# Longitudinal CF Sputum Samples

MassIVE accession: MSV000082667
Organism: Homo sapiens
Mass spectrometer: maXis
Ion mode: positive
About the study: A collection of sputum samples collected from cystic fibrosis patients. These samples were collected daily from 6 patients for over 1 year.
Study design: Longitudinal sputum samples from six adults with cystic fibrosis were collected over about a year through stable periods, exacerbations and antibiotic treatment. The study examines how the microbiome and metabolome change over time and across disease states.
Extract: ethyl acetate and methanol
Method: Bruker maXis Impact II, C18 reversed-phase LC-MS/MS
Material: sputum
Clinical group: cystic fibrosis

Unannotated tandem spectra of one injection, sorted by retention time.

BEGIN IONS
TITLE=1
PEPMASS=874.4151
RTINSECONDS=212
401.2042 100
284.1252 31
213.0863 29
402.2059 21
502.2515 14
355.1606 13
86.0922 12
286.1407 12
456.2090 12
314.1362 8
171.0745 7
874.4178 7
185.0910 7
474.2180 6
383.1936 6
553.2647 5
343.1264 5
304.1504 5
END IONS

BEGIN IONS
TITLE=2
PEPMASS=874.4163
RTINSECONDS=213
401.2043 100
213.0865 24
284.1237 24
402.2073 18
86.0920 16
502.2516 15
456.2065 11
355.1619 11
286.1385 10
383.1913 8
373.1699 7
185.0918 7
70.0605 6
304.1515 6
874.4116 6
474.2177 6
342.1676 6
553.2647 5
END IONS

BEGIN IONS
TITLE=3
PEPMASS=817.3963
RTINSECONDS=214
401.2043 100
284.1247 49
403.1835 46
213.0864 29
298.1406 29
201.1227 28
399.1865 26
229.1179 24
402.2069 21
302.1360 19
227.1027 14
383.1960 14
502.2538 13
185.0923 12
314.1354 11
385.1734 9
404.1896 9
199.1085 8
END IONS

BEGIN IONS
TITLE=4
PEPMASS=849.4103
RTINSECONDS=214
849.4099 100
502.2518 58
348.1686 58
110.0676 33
560.2478 17
320.1713 16
503.2565 13
213.0871 12
314.1347 10
349.1694 10
639.3043 9
484.2430 8
371.1568 7
290.1719 6
661.2958 6
643.2851 5
189.1231 5
235.1173 4
END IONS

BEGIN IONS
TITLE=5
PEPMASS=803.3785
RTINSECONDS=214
415.2557 100
311.1368 95
555.2056 75
242.1143 69
224.1028 59
371.1204 56
668.2883 49
424.2207 49
185.0912 48
298.1751 43
245.0754 41
573.2148 39
327.2032 35
217.0806 34
389.1334 31
442.2315 31
329.1476 30
355.1994 29
END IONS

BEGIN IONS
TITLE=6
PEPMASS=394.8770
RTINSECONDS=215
110.0673 100
86.0919 69
157.0591 36
84.0765 34
209.1021 33
147.1101 25
223.1550 23
120.0771 21
129.0994 19
143.1149 18
181.1070 17
130.0837 17
171.1094 16
175.0693 16
251.1485 15
70.0600 13
322.1874 13
248.1622 13
END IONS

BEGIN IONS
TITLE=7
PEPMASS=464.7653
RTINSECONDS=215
86.0927 100
253.1646 39
84.0408 36
385.2218 36
143.1153 34
132.0994 33
454.2424 30
101.0669 27
189.1206 27
129.0986 19
428.2623 15
313.2396 13
369.1528 13
292.6786 12
284.1680 12
113.0669 12
299.1724 11
414.1707 10
END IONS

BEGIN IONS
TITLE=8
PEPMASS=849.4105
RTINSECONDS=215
849.4080 100
348.1683 69
502.2536 57
110.0675 43
560.2499 28
320.1710 20
503.2570 16
314.1350 14
349.1711 14
484.2440 13
213.0882 11
371.1577 11
290.1711 10
661.2955 7
217.0818 7
561.2501 7
831.3920 6
662.2974 6
END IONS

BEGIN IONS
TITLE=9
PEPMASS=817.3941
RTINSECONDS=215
401.2046 100
284.1246 42
213.0871 34
201.1217 33
298.1397 28
229.1175 25
402.2078 17
399.1886 13
502.2522 9
185.0909 8
314.1302 8
383.1927 8
403.1832 7
553.2548 7
189.1210 6
285.1251 6
187.0693 6
304.1506 5
END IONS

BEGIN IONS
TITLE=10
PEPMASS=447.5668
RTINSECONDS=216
86.0922 100
129.0989 82
110.0682 70
84.0759 41
201.1228 37
115.0479 29
209.1006 29
120.0783 26
143.1148 22
157.0576 22
215.1016 19
136.0716 16
231.1703 16
159.0743 14
187.1072 14
171.1115 14
223.1551 14
70.0597 13
END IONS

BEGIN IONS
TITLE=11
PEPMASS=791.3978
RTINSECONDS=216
435.1932 100
286.1762 58
173.0906 35
436.1967 25
357.2169 20
251.1069 19
185.0917 18
86.0906 18
286.1442 13
268.1265 13
506.2271 13
70.0604 12
338.1359 12
791.3920 12
437.1935 11
145.0946 8
167.0809 8
189.0832 8
END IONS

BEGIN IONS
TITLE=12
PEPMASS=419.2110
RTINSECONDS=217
86.0916 100
129.0998 99
284.1268 75
155.0788 66
84.0769 50
136.0734 46
199.1796 39
159.1122 36
120.0770 33
70.0595 28
186.1240 26
397.2111 25
127.0831 25
141.1012 25
285.1270 23
218.1489 23
300.1623 20
130.0836 19
END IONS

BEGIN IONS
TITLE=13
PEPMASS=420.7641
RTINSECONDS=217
86.0924 100
284.1243 87
155.0793 47
129.0999 38
199.1794 25
218.1494 25
70.0609 24
84.0759 18
256.1306 15
397.2068 13
127.0844 13
300.1558 11
307.6810 11
147.1098 10
285.1267 10
331.2353 10
136.0737 9
120.0796 8
END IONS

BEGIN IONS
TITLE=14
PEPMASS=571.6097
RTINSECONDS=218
229.1541 100
245.0770 28
227.0645 13
217.0800 12
230.1605 12
70.0588 11
199.0703 7
136.0750 6
129.0979 6
72.0752 6
110.0667 5
344.1494 4
215.1405 4
243.1326 4
155.0761 3
86.0893 3
185.0922 3
226.1547 3
END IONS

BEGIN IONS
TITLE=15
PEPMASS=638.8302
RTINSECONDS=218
201.1225 100
101.0664 36
173.0901 34
229.1168 30
247.0759 29
145.0957 26
84.0402 20
86.0934 15
318.1116 15
419.1545 14
328.1309 14
202.1272 14
166.0838 14
120.0784 12
246.1441 11
246.0795 11
110.0684 11
72.0747 11
END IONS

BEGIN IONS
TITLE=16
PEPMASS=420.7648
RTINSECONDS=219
86.0924 100
284.1241 52
155.0789 37
129.0995 31
102.0507 22
147.1097 22
84.0768 21
70.0601 20
199.1785 18
218.1480 17
130.0831 14
397.2094 11
110.0663 11
173.0912 11
127.0820 11
188.0700 10
143.1167 10
369.2131 10
END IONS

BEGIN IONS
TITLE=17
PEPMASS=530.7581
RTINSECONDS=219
120.0780 100
110.0669 44
195.0873 19
263.1020 15
225.0990 15
183.1126 14
84.0405 13
235.1078 13
86.0911 13
116.0672 11
228.1355 11
264.1082 11
282.1193 10
118.0822 9
121.0806 9
70.0601 8
197.1011 7
72.0749 7
END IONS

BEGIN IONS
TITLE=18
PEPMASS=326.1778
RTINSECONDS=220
201.1230 100
288.2041 82
74.0549 50
175.1176 45
305.1631 39
86.0913 38
253.1656 36
84.0398 27
112.0824 25
129.0645 21
171.0751 18
70.0603 17
120.0776 17
115.0839 16
158.0918 14
322.1894 11
156.1047 11
141.1009 10
END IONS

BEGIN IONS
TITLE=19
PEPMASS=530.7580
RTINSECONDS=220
120.0781 100
110.0683 37
86.0913 17
235.1092 17
282.1219 16
229.1194 15
263.1037 13
183.1138 13
118.0827 12
225.0962 11
268.1402 10
84.0405 9
215.1390 9
213.1611 8
136.0734 8
195.0877 8
102.0536 7
129.0998 7
END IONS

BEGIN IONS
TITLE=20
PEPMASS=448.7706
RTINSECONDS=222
392.2285 100
448.7726 74
86.0927 60
268.1422 52
392.7310 50
327.7073 43
115.0830 30
129.0997 30
381.2268 29
112.0831 27
239.1498 27
84.0400 26
353.2325 24
251.1127 24
70.0591 20
240.1451 20
403.2306 20
417.2440 18
END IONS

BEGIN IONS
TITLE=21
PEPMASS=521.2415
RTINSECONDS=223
136.0734 100
110.0674 42
266.1225 40
86.0915 23
248.1135 18
435.2039 18
119.0461 17
209.0985 17
102.0493 15
157.1319 15
495.2305 14
129.0986 14
394.1827 13
451.2310 12
417.2460 12
84.0389 12
337.1589 12
124.0838 12
END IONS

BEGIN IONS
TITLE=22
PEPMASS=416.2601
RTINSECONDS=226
355.2843 100
86.0920 100
156.0742 80
129.0994 70
383.2789 63
270.1917 53
110.0669 51
284.1262 45
225.1709 44
70.0604 44
242.1980 38
157.1068 37
155.0787 24
112.0843 24
356.2829 22
183.1473 18
200.1418 17
384.2805 16
END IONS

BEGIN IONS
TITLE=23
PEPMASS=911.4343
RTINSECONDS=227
258.1448 100
371.2322 35
86.0923 29
231.0958 27
293.1155 20
534.2915 19
376.1876 15
422.1565 15
541.2160 13
663.3329 12
249.1097 12
343.2354 10
136.0733 10
277.1580 10
506.2940 9
360.1404 9
372.2342 8
230.1512 8
END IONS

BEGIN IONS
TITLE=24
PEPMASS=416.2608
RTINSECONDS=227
156.0744 100
355.2824 84
86.0928 75
129.0993 73
383.2763 68
110.0675 67
270.1937 56
225.1709 47
242.1978 43
70.0606 38
157.1071 36
155.0805 34
284.1239 33
112.0839 32
384.2835 22
187.0703 21
356.2840 18
269.2094 18
END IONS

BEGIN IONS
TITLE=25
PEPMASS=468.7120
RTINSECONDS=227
159.0896 100
170.0585 57
129.1000 51
132.0781 36
130.0605 20
104.0486 19
86.0925 16
84.0768 15
240.1324 14
231.0587 12
285.0847 11
190.0679 10
260.1951 9
243.1681 8
171.0614 7
110.0676 7
142.0635 6
132.0997 6
END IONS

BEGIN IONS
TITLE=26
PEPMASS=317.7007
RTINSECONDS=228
120.0778 100
84.0767 33
166.0846 21
129.1002 18
121.0791 13
183.1469 12
103.0506 9
86.0917 7
271.2122 7
141.0997 7
200.1734 6
171.1113 6
155.1159 6
270.1812 6
213.1581 5
210.1597 5
257.1984 4
149.0575 4
END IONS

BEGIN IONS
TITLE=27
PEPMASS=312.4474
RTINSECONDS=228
156.0757 100
110.0678 93
86.0922 62
242.1984 54
157.1061 52
120.0769 50
70.0608 48
270.1937 48
129.0991 47
112.0839 35
225.1699 34
84.0770 29
155.0805 29
231.1205 19
159.0748 18
183.1491 18
284.1240 15
127.0841 13
END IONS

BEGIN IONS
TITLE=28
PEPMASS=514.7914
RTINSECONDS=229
86.0921 100
215.1383 59
186.1222 39
243.1323 29
214.1182 23
244.0943 21
443.2292 21
460.2557 20
102.0505 20
84.0408 16
129.0993 15
343.1615 14
216.1416 14
253.1663 13
72.0763 13
70.0603 12
112.0813 12
187.1052 12
END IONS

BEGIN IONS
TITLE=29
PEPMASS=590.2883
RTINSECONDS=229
136.0732 100
239.1126 66
182.0799 52
340.1623 34
322.1514 33
421.2189 23
439.2300 22
165.0525 20
193.0979 14
102.0525 13
183.1476 12
265.1184 11
348.1676 10
323.1556 10
86.0920 9
240.1151 9
110.0681 9
296.1370 8
END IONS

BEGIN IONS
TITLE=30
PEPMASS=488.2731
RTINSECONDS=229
201.1222 100
242.1483 41
86.0920 34
197.1272 24
101.0677 22
229.1190 19
243.1321 16
156.1002 15
132.0995 13
215.1363 11
70.0598 9
129.0989 9
84.0385 8
141.0993 8
136.0730 7
260.1620 7
183.1116 7
120.0780 6
END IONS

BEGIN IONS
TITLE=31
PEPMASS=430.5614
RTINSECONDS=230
110.0681 100
120.0777 72
223.1551 50
251.1497 50
227.1132 48
169.0947 29
178.1317 28
201.1235 18
326.1820 14
86.0916 13
102.0521 13
84.0408 12
111.0741 11
141.1015 11
166.0591 11
308.1712 11
129.0985 10
237.1339 9
END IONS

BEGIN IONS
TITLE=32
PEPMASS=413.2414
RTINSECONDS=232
86.0920 100
110.0679 45
70.0597 35
129.0984 28
84.0764 27
84.0405 22
72.0752 20
155.0800 20
120.0768 18
102.0512 18
136.0720 18
159.0879 15
143.1136 13
226.1235 13
225.1713 13
270.1914 11
355.2831 9
121.0809 9
END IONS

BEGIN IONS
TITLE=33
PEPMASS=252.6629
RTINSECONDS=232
156.0095 100
108.0408 88
92.0453 22
147.0771 18
99.0515 16
160.0857 16
93.0526 12
188.0809 5
146.0678 5
157.0127 4
94.0582 4
148.0838 3
65.0335 3
107.0574 3
80.0447 3
68.0442 2
160.9994 2
96.0411 2
END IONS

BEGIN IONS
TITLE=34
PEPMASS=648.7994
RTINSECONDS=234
136.0725 100
102.0520 54
258.1088 42
129.0625 31
201.1213 23
187.0702 23
619.3250 22
86.0922 19
247.1093 14
137.0761 13
235.1436 13
289.1354 12
185.1291 12
435.2072 11
292.1286 10
221.0912 10
70.0613 10
215.1350 10
END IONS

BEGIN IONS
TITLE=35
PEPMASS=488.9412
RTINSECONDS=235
86.0918 100
136.0725 92
143.1142 18
129.0977 17
147.1101 16
130.0833 15
265.1195 14
117.0632 14
199.1783 13
260.1977 12
110.0691 11
102.0512 11
120.0784 10
293.1166 10
84.0755 10
209.1052 9
70.0600 9
258.1492 8
END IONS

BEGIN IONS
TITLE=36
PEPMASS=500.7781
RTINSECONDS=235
215.1383 100
159.0907 96
173.1268 90
70.0592 37
86.0908 28
298.1544 25
129.0988 24
185.0925 20
84.0767 18
170.0590 17
167.0804 16
272.1236 15
315.1778 13
113.0684 12
157.0960 12
486.2563 12
254.1129 12
115.0839 12
END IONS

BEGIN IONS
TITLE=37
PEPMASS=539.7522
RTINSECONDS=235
188.0701 100
235.1180 55
345.1685 47
86.0915 41
136.0730 35
70.0596 33
110.0682 28
226.1188 27
84.0388 25
215.1380 22
355.1617 22
183.1506 20
189.0746 19
159.0876 18
120.0773 18
101.0675 15
492.2251 14
187.1419 14
END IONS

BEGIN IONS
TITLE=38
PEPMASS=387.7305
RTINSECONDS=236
129.0987 100
145.0959 90
159.0900 79
86.0922 42
186.1225 42
74.0552 32
173.0911 23
84.0768 21
204.1325 19
141.0988 19
246.1788 19
303.2045 18
170.0559 17
130.0624 16
101.0644 14
199.0866 13
70.0611 12
100.0724 11
END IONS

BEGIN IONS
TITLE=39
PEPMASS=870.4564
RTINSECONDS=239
398.1673 100
628.3304 80
497.2357 39
287.1349 28
629.3372 27
270.1099 21
399.1692 19
213.0853 16
640.2955 16
370.1732 14
739.3554 13
870.4501 12
498.2374 12
469.2415 11
70.0597 10
611.3120 10
301.1141 10
610.3182 9
END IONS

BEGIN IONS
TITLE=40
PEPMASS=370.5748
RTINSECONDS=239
355.2827 100
86.0921 92
242.1974 76
270.1920 69
157.1062 66
284.1254 65
155.0804 62
70.0602 54
225.1708 47
112.0831 34
129.0995 28
127.0845 27
187.0707 26
218.1496 24
130.0830 23
183.1492 22
356.2853 22
84.0765 22
END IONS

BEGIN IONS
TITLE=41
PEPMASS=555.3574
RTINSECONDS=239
129.0998 100
496.3636 88
218.1486 82
555.3544 77
468.3673 71
147.1116 66
284.1242 63
86.0924 62
84.0765 51
130.0831 51
225.1723 50
383.2813 44
102.0522 40
297.1571 35
155.0790 32
497.3708 31
253.1660 30
366.2503 27
END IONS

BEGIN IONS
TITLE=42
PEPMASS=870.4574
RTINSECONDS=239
398.1685 100
628.3299 80
497.2344 42
287.1345 39
370.1735 34
629.3377 33
213.0868 24
640.2917 21
469.2398 20
270.1091 16
399.1672 16
186.0850 14
739.3604 13
215.1389 11
285.1546 11
611.3093 10
480.2130 10
870.4515 10
END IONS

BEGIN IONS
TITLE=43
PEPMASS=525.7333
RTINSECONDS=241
129.0993 100
130.0625 70
159.0907 64
104.0490 46
240.1343 42
169.0747 39
84.0766 38
273.1369 38
170.0580 27
231.0610 25
239.0814 22
86.0921 21
256.1052 17
260.1958 17
199.0853 16
243.1727 13
132.0772 13
120.0772 13
END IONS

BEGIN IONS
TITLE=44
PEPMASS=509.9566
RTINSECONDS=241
129.0992 100
386.1800 64
86.0923 58
84.0763 36
226.1174 36
186.1236 34
102.0504 24
120.0760 22
487.2267 20
209.0917 17
314.1889 15
246.1803 15
70.0603 14
215.1361 14
84.0405 13
369.1538 12
159.0884 11
112.0837 11
END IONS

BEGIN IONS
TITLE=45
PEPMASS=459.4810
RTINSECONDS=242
110.0680 100
136.0737 60
120.0778 37
235.1178 17
237.1235 17
86.0926 15
84.0397 14
84.0771 13
285.1369 13
166.0585 11
201.1221 11
147.1113 10
129.1008 10
130.0847 10
400.1620 9
70.0600 9
207.1227 9
101.0685 8
END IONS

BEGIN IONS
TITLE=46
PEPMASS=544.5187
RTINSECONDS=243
159.0894 100
136.0730 34
110.0683 31
435.2035 30
102.0519 25
86.0919 24
129.1001 22
84.0407 19
488.2857 18
304.1615 17
186.1255 16
417.2432 14
289.1354 13
251.1141 13
132.0787 13
266.1228 12
306.1590 11
115.0821 11
END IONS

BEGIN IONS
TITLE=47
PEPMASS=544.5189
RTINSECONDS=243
159.0898 100
110.0677 38
136.0733 36
86.0918 30
102.0509 30
435.2039 26
84.0402 20
289.1331 18
129.0996 17
115.0823 16
266.1245 15
306.1589 13
173.0890 12
488.2844 11
417.2477 11
215.1394 11
304.1622 11
269.1243 10
END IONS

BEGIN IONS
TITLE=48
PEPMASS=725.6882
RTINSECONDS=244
159.0897 100
136.0729 32
129.0995 31
110.0687 28
86.0930 27
186.1243 19
619.3196 17
70.0604 16
285.1887 14
187.0819 14
201.0862 12
181.1048 12
297.1917 11
143.0796 11
522.3095 10
160.0906 10
530.2132 10
209.1026 10
END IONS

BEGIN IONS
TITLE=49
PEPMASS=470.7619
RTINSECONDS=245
120.0779 100
446.2619 19
86.0921 17
248.1609 16
233.1641 15
207.1123 12
121.0811 9
181.0965 9
147.1107 9
171.1121 8
282.1458 8
129.0994 7
349.2086 7
70.0601 7
199.1085 5
84.0764 5
230.1501 5
428.2523 4
END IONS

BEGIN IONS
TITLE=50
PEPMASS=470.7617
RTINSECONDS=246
120.0777 100
86.0925 19
248.1597 16
446.2621 14
207.1129 11
233.1639 10
121.0812 10
70.0595 9
181.0953 8
171.1115 8
349.2087 8
147.1110 7
129.0995 7
130.0841 6
282.1460 6
103.0502 5
199.1073 5
84.0760 5
END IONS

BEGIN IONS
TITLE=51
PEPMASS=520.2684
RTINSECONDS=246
110.0680 100
120.0778 89
157.0592 59
129.0992 45
84.0762 39
86.0924 33
203.0652 29
209.1027 28
175.0691 25
115.0468 22
221.1279 17
223.1568 16
251.1525 15
322.1901 14
343.1626 14
143.1172 13
131.0797 13
351.2135 12
END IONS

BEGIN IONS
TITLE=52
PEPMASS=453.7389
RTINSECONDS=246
120.0776 100
451.2300 97
86.0920 58
202.0811 49
417.2461 46
230.0772 46
201.1221 45
288.2036 38
185.0550 33
304.1632 33
271.1767 32
175.1177 31
184.0702 31
249.1225 27
143.0428 27
87.0510 26
452.2297 26
277.1182 22
END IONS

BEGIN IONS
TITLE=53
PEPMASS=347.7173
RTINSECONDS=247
251.1502 100
110.0683 85
223.1548 78
86.0921 57
344.1721 28
178.1319 25
132.1003 18
302.1642 17
252.1517 13
345.1749 11
233.1410 11
138.0637 11
84.0399 10
224.1588 10
176.1109 8
268.1789 8
316.1768 7
206.1307 6
END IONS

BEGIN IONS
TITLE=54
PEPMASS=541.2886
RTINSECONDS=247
223.1547 100
120.0779 95
251.1508 78
169.0958 74
141.0995 56
286.1760 55
298.1401 51
110.0670 39
70.0606 34
178.1323 21
86.0916 19
189.1210 17
233.1646 17
224.1601 16
419.2406 15
252.1540 14
417.2156 13
445.2076 13
END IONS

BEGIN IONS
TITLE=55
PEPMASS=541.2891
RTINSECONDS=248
120.0781 100
223.1547 81
169.0955 55
251.1502 44
286.1766 38
110.0675 36
141.1000 35
70.0605 35
298.1413 31
86.0929 19
233.1650 16
244.0928 14
178.1337 12
189.1213 11
102.0517 11
419.2398 11
121.0809 10
252.1541 10
END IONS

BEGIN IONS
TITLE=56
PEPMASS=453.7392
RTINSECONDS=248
120.0782 100
451.2318 72
86.0911 56
271.1776 39
185.0550 38
417.2459 37
184.0695 36
175.1181 33
304.1645 32
201.1233 32
88.0338 30
143.0435 29
288.2029 28
202.0795 27
249.1238 26
230.0782 26
166.0824 18
269.1255 18
END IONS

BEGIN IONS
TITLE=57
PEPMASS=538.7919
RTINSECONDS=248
120.0778 100
223.1549 56
169.0960 45
251.1515 45
298.1411 36
110.0672 33
286.1774 30
233.1661 30
86.0917 30
141.1001 25
70.0605 18
189.1238 13
178.1346 13
244.0933 13
361.1832 11
474.2686 11
344.1568 10
121.0789 10
END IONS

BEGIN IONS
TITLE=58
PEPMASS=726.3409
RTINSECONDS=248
129.0998 100
120.0781 26
84.0767 24
86.0912 23
226.1163 20
240.1353 18
344.1263 16
215.1400 15
316.1186 14
187.0723 13
102.0495 13
130.0998 13
159.0801 12
110.0708 11
201.0916 11
294.1842 11
415.1649 10
227.0665 9
END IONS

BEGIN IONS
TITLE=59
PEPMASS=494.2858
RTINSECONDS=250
145.0949 100
159.0892 79
129.0991 78
186.1216 62
173.0911 59
86.0924 52
84.0765 24
120.0774 22
141.0996 21
372.1995 19
285.1904 18
74.0552 17
101.0664 16
170.0585 16
471.2732 15
355.1769 14
244.1078 12
146.0962 12
END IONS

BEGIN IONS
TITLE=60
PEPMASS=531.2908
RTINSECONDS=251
215.1377 100
120.0780 37
86.0931 24
216.1417 15
70.0600 13
101.0689 12
110.0688 12
84.0390 10
459.2337 9
442.2085 9
201.1254 8
227.1126 8
331.1685 7
527.2896 7
362.2154 7
159.0897 6
129.0980 6
171.1115 6
END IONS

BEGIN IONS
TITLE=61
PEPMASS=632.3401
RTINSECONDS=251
272.1758 100
159.0892 35
255.1496 22
200.1418 22
300.1702 21
273.1787 19
187.0856 19
227.1531 16
219.1353 15
86.0916 15
130.0620 15
312.1715 12
201.1222 11
315.1693 10
144.0799 10
283.1436 8
228.1298 8
202.0800 7
END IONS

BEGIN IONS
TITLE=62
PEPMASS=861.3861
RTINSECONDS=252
861.3853 100
159.0902 25
136.0735 20
120.0774 19
86.0918 15
70.0605 9
112.0837 8
130.0631 7
854.6348 5
141.1003 5
854.1361 5
850.3826 4
856.8799 4
857.1302 4
850.1364 4
854.3854 4
856.6285 4
850.6331 4
END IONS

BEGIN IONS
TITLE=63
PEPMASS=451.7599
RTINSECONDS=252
173.1268 100
254.1621 50
86.0919 31
237.1345 21
302.1721 17
185.1010 16
401.2318 15
70.0602 13
120.0776 13
373.2375 12
174.1302 11
384.2047 9
128.1044 9
113.0686 9
201.1220 8
255.1645 7
112.0843 7
259.1569 6
END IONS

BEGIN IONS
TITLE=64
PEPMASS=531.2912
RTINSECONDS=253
187.1431 100
341.1832 33
86.0906 31
129.0987 27
226.1532 22
215.1362 17
201.1203 16
70.0602 15
110.0682 13
159.0869 13
84.0407 11
197.1273 10
188.1475 10
243.1376 10
120.0787 10
242.1506 10
101.0650 9
143.1133 9
END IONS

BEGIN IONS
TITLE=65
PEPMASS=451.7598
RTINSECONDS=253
173.1270 100
254.1610 39
86.0920 38
237.1345 24
185.1001 17
70.0600 14
302.1710 11
401.2296 11
373.2362 11
195.1122 10
174.1300 9
120.0779 9
384.2027 9
128.1047 7
259.1571 7
255.1658 6
115.0829 6
113.0682 6
END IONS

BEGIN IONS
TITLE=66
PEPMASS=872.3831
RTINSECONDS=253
872.3814 100
159.0898 58
136.0734 54
120.0773 46
86.0917 37
70.0607 18
843.6243 14
130.0620 13
843.3738 13
112.0835 12
121.0809 10
867.8771 10
132.0784 10
843.1241 10
844.1184 9
141.1003 9
844.6255 9
868.1260 9
END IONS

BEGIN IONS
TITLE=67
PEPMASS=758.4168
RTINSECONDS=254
187.1067 100
188.1103 14
173.0921 14
70.0602 14
86.0930 13
201.0861 8
300.1637 8
357.1458 7
130.0624 7
571.2711 7
288.1599 7
84.0400 7
199.1062 7
345.1782 6
470.2217 6
120.0787 5
444.2157 5
628.3560 5
END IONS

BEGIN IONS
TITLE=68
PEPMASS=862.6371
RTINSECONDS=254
159.0915 100
136.0720 82
861.1329 70
120.0773 69
86.0922 39
70.0597 31
130.0634 30
860.8850 30
112.0836 26
141.0998 22
115.0833 19
850.3929 14
170.0594 13
258.1289 12
843.6243 11
95.0544 11
132.0785 10
160.0952 10
END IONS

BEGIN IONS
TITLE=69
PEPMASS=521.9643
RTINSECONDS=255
86.0921 100
136.0731 77
129.1005 40
199.1775 17
293.1139 15
84.0749 14
258.1425 11
112.0819 11
70.0571 10
120.0783 10
117.0640 9
143.1143 9
110.0674 8
159.0855 7
91.0501 7
215.1376 7
409.1983 7
516.3006 6
END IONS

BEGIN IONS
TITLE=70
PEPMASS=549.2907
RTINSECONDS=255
136.0733 100
235.1440 31
256.1440 28
417.7193 26
70.0605 23
159.0904 21
137.0774 17
284.1405 14
404.2261 13
418.2228 10
125.0670 10
305.1618 10
110.0664 9
263.1380 9
415.2088 8
230.1118 8
72.0758 8
450.2524 7
END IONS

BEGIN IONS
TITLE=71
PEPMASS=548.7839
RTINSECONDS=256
136.0732 100
235.1454 28
159.0900 26
256.1426 21
125.0679 21
70.0604 17
284.1427 13
417.7174 12
72.0762 12
137.0786 12
130.0622 10
120.0794 10
433.2234 7
404.2293 7
119.0777 7
251.1128 7
305.1590 7
418.2201 6
END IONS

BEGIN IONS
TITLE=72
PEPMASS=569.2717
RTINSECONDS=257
110.0676 100
237.1232 100
136.0733 40
120.0776 34
235.1180 26
166.0591 20
84.0395 20
207.1234 15
265.1178 14
400.1633 13
238.1268 12
101.0684 12
118.0830 12
183.1122 11
111.0710 9
285.1377 9
192.0997 9
174.0899 8
END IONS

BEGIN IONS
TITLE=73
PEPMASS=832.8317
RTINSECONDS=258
229.1539 100
230.1560 13
455.1739 10
360.1000 9
541.2272 9
442.1588 8
70.0603 8
187.1080 7
120.0774 6
656.2404 5
409.1722 5
513.2258 5
542.2233 5
340.1532 4
327.1259 4
297.1607 4
699.2516 4
523.2094 4
END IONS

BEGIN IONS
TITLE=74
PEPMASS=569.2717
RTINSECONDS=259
110.0678 100
237.1244 99
136.0734 60
120.0773 56
235.1175 47
86.0927 30
207.1230 25
238.1266 24
166.0596 24
84.0406 23
265.1158 18
229.1207 18
283.1485 16
215.1360 16
400.1631 15
195.0859 13
263.1017 12
382.1845 12
END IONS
